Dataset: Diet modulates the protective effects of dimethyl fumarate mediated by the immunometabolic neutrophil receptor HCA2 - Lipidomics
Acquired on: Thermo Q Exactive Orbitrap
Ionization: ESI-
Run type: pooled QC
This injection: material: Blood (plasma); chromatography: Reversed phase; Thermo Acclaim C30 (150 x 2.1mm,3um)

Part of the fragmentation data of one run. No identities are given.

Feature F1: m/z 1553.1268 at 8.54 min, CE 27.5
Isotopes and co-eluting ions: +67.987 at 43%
168.044 14
255.234 4
327.234 5
687.545 100
688.549 67
791.546 4

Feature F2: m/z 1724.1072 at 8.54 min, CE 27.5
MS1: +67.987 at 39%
131.328 43
162.633 45
180.385 48
196.761 50
212.652 50
233.174 57
303.428 57
310.753 64
458.960 62
1505.127 87
1562.314 100

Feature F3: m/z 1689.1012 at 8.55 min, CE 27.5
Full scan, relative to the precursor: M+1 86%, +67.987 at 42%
138.958 30
141.487 30
163.236 33
180.975 30
187.847 32
222.204 39
258.062 33
304.292 40
329.302 38
344.529 42
677.989 49
687.548 100
1073.881 59
1370.198 57

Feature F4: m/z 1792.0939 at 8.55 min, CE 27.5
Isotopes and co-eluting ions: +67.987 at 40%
150.896 51
154.352 52
160.571 56
166.550 52
176.325 51
206.107 51
330.165 59
355.856 79
451.312 89
580.022 83
624.826 88
741.876 100

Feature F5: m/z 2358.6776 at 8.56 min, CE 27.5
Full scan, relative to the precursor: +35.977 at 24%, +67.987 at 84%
168.044 9
255.231 14
425.948 12
498.799 12
539.569 11
687.544 100
688.553 16
993.131 15

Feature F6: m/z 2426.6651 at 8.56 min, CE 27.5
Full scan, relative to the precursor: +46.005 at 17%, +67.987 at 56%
177.394 29
193.344 27
332.545 35
335.444 35
526.673 42
531.916 42
687.544 100
746.643 42
986.674 56
1206.495 43
1406.469 50
1693.424 54

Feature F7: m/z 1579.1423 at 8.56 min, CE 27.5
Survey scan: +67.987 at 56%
116.601 3
165.594 4
203.887 4
224.145 5
277.769 5
294.602 5
327.237 6
687.547 100
852.442 7
1198.771 8
1394.021 8

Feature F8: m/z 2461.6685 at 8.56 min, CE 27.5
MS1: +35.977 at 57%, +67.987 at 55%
201.943 67
255.235 85
310.137 100
344.232 99
455.796 94

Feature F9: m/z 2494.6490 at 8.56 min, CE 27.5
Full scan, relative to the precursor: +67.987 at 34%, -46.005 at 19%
187.773 52
243.764 46
328.071 56
415.859 56
443.055 69
612.494 70
687.542 75
758.066 69
1231.803 100
1336.443 78

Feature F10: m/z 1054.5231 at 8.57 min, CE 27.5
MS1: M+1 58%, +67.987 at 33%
91.972 23
91.978 17
112.987 100
118.847 8
180.974 8
636.924 11
783.949 10

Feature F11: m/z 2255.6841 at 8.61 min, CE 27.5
186.488 62
190.269 65
274.019 69
275.066 74
300.051 73
469.336 76
474.054 77
937.850 89
1172.564 96
1434.327 87
1563.770 100
1579.839 89

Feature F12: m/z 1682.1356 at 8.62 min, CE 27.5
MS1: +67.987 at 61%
245.739 24
255.234 47
281.250 50
283.243 47
327.233 100
543.382 33
650.614 30
771.177 37
778.659 34
855.997 33
888.908 36
951.624 37
1080.834 39
1087.723 40

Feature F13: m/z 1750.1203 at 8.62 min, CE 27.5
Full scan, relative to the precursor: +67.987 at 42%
211.536 61
224.529 63
294.908 73
632.049 98
838.023 100

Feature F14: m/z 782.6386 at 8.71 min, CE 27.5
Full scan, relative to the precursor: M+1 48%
78.959 14
168.044 51
722.617 100

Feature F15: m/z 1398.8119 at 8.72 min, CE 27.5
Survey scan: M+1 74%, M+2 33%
101.041 21
158.047 28
249.821 24
306.083 96
319.685 23
935.950 23
1091.716 34
1398.802 100

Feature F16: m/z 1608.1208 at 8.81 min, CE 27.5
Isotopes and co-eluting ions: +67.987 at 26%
255.233 39
256.237 9
259.243 6
303.233 100
304.237 27
480.310 11
766.541 26
767.544 21

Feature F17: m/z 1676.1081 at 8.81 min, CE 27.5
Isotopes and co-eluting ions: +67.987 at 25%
176.236 17
176.368 15
201.302 17
245.345 15
255.234 24
257.320 19
303.233 100
386.873 22
470.492 21
688.312 24
755.814 20
766.539 33
873.844 27
1313.632 27

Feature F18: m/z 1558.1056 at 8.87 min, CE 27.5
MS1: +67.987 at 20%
253.218 83
254.220 18
255.233 78
256.236 15
281.249 24
303.233 100
304.236 31
447.222 11
480.313 17
716.520 25
717.526 25
766.545 28
767.548 15
801.310 12

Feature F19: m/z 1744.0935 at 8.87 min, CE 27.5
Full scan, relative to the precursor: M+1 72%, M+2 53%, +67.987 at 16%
212.858 61
240.683 70
261.433 66
263.819 75
264.626 72
271.013 70
272.925 68
328.812 82
412.231 74
1029.687 92
1708.124 100

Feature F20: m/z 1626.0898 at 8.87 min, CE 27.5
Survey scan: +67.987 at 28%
125.565 44
137.285 49
151.179 48
153.797 52
179.707 67
303.231 89
356.529 81
381.870 88
832.932 100

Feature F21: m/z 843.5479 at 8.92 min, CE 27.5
61.988 100
85.930 7
91.974 31
301.057 7
303.234 16
309.927 8
361.156 8
384.829 8

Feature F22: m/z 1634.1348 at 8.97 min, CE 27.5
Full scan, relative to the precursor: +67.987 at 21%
168.044 3
255.233 20
259.243 6
281.249 18
303.233 100
480.309 5
506.326 5
766.540 16
792.556 17

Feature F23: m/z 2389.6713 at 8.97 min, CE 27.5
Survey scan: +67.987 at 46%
171.984 5
255.233 39
257.114 5
303.233 100
349.087 6
480.308 15
737.419 6
766.540 43
767.544 12
1075.638 7
1121.562 7
1173.909 7

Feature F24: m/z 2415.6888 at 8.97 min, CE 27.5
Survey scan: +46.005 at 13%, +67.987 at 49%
255.233 24
259.243 8
281.249 12
303.233 100
304.236 9
438.555 4
480.308 9
596.881 5
662.918 5
766.540 28
767.543 5
792.547 19
974.439 5
1005.238 5

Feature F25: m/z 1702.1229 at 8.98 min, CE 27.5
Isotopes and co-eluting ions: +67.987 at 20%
121.516 26
132.952 29
191.669 30
303.235 100
330.013 44
863.966 63
921.707 74
962.290 52

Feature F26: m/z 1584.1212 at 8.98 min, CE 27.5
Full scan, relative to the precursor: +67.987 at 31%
253.217 34
255.233 55
281.248 76
282.253 23
303.233 100
304.236 22
705.645 17
742.543 21
743.545 30
766.539 29
767.524 21
1363.800 21
1379.542 19
1473.018 18

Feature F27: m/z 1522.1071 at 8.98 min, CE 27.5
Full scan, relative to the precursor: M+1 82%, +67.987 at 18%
184.147 8
213.678 9
230.882 8
241.218 32
277.220 8
288.292 100
740.547 44
742.729 9
858.620 9
1454.800 9

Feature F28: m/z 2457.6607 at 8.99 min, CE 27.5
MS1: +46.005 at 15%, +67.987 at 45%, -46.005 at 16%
255.233 53
303.233 100
684.310 59
688.315 55
767.416 60
1519.714 87

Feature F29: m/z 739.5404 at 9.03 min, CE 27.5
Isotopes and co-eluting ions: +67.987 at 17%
61.919 9
91.972 52
91.979 31
120.090 9
144.967 9
152.997 9
232.141 9
241.219 45
287.287 100
289.696 9
369.453 9
428.175 10

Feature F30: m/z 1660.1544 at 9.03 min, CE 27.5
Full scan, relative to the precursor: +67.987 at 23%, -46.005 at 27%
163.466 8
209.759 8
279.671 10
281.249 40
296.215 9
298.148 9
303.233 100
304.237 22
323.474 12
331.880 10
391.711 10
478.602 10
557.442 12
792.570 22

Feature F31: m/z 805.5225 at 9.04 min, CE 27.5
91.974 5
168.045 6
255.234 29
256.237 35
257.240 19
258.244 4
279.233 79
280.236 100
281.239 63
282.242 19
328.237 6
482.318 4
745.551 11

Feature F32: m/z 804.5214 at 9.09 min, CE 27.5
168.044 6
255.233 35
256.237 32
257.240 11
279.233 94
280.237 100
281.239 38
481.314 3
482.316 4
744.547 10

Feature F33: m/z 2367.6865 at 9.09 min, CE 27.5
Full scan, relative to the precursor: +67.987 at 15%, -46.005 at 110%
255.233 53
279.233 100
280.237 9
281.248 21
303.234 49
324.214 6
433.910 7
480.310 10
516.817 6
742.541 47
743.554 9
792.554 24
813.929 8
1568.403 8

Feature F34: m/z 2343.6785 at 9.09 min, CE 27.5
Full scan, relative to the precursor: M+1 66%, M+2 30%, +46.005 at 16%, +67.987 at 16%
255.233 49
256.236 7
279.233 100
280.237 13
303.233 35
384.360 5
472.743 5
505.803 5
648.180 5
717.841 6
742.543 34
743.544 15
766.544 14
767.552 7

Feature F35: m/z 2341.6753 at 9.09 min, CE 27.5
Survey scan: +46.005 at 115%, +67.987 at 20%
255.233 43
274.129 12
279.233 100
286.235 12
303.233 46
363.070 13
364.110 13
395.993 15
742.539 33
766.538 26
886.408 17
1235.384 16
1272.819 17
1297.391 19

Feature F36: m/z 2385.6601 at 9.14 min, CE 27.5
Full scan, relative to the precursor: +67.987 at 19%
167.510 11
169.539 9
203.094 13
255.232 31
279.233 100
293.538 16
700.485 18
716.160 16
742.538 61
903.554 19
1082.440 23
1372.783 22
1654.706 19
2024.833 20

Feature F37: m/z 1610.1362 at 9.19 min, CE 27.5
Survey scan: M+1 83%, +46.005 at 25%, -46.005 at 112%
200.763 9
212.988 11
243.608 9
255.233 21
279.233 100
280.236 15
281.248 27
303.232 64
304.237 14
313.298 9
437.421 12
742.540 22
792.556 19
1217.383 15

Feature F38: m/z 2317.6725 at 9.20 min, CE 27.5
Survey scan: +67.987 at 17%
255.233 31
279.233 100
280.236 7
480.310 6
742.540 44
743.546 9

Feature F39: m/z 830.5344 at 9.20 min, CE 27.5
91.976 6
168.044 4
279.233 100
280.237 97
281.245 54
282.252 38
283.255 13
327.234 12
507.328 3
508.333 3
770.563 8

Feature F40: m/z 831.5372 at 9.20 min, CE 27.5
91.975 22
224.070 6
279.233 77
280.237 100
281.242 63
282.252 44
283.253 11
284.248 7
327.232 15
328.237 14
338.224 6
507.321 7
720.466 7
771.561 13

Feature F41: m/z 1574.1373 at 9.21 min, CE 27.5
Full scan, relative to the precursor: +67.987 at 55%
191.657 15
250.115 19
255.233 41
279.234 100
280.236 21
296.525 17
310.032 20
418.176 19
454.486 23
458.141 22
476.590 21
742.543 33
1485.353 28

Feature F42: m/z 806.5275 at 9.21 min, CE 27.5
91.973 23
255.233 75
256.237 30
257.239 16
279.233 72
280.237 100
281.239 79
282.243 21
283.244 15
283.806 8
303.234 91
318.354 9
327.235 9
329.244 15

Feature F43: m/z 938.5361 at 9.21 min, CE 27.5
91.973 47
91.980 20
112.987 100
182.965 11
435.523 15
564.531 17

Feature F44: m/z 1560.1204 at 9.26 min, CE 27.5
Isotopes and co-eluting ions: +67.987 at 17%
255.233 32
279.233 100
480.310 8
742.541 37

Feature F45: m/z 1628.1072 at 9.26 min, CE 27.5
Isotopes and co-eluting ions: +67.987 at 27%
112.987 100
255.234 15
279.233 56
328.347 10
471.163 12
723.707 12

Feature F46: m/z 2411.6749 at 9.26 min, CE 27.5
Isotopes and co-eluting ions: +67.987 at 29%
168.664 15
200.657 16
250.533 16
255.233 22
279.233 100
314.844 19
742.541 29
841.437 22
1690.068 26
1739.679 26

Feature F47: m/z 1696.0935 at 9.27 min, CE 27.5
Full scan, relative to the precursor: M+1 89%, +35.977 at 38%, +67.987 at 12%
132.812 51
161.279 59
180.161 55
213.095 70
452.528 72
593.221 94
662.418 80
713.961 97
1166.237 90
1296.723 100

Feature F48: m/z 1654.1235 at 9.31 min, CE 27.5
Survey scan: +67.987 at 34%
116.501 16
133.014 13
168.329 18
195.308 20
201.881 21
230.407 24
237.423 21
279.233 100
457.367 28
494.760 23

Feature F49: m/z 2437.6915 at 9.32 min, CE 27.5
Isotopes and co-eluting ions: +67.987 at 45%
279.232 100
768.547 70
2282.701 65

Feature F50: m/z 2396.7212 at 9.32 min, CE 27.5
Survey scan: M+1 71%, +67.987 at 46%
242.457 13
279.233 100
281.249 43
281.655 15
296.527 14
321.771 19
335.918 14
357.181 16
547.031 15
600.775 18
660.494 19
768.559 33
830.830 21
1416.226 21

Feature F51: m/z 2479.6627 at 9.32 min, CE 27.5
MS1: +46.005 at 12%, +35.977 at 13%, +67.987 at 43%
182.664 60
225.453 64
274.917 66
279.232 80
334.025 77
503.946 72
577.688 73
635.793 84
1246.504 86
1751.010 100
2380.172 92

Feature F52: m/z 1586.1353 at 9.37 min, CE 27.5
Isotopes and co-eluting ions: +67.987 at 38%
255.233 16
279.233 100
281.249 21
480.310 5
506.327 4
742.540 20
768.556 16

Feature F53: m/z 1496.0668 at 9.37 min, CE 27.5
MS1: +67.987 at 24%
303.233 100
463.221 23
514.353 27
583.379 25
783.655 28
1189.854 29

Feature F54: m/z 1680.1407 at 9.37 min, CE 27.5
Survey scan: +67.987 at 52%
140.245 36
163.305 38
178.213 46
279.233 100
280.236 69
422.887 53
842.443 88
1347.601 76
1368.434 70

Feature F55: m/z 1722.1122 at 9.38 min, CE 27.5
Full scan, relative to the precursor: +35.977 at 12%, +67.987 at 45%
142.595 46
180.974 71
244.991 57
326.657 64
382.165 70
551.304 78
799.973 79
886.110 100

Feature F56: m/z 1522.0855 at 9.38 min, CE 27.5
104.777 13
173.859 18
281.248 40
303.232 100
306.253 15
452.279 17
1012.394 19

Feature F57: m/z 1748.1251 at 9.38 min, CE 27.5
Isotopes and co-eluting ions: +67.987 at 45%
125.005 51
190.104 55
196.184 59
200.899 59
312.994 82
361.247 79
384.389 92
604.761 100

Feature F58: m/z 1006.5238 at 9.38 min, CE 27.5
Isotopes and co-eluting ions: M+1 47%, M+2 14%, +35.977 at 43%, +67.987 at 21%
91.972 25
91.979 32
112.987 100
137.064 10
198.873 10
205.847 12
226.057 11

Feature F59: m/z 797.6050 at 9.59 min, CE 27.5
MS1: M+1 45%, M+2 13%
168.044 3
241.218 34
288.293 100
466.295 5
737.585 6

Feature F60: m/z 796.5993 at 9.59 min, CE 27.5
91.974 8
241.218 35
287.286 100
466.292 4
736.571 6
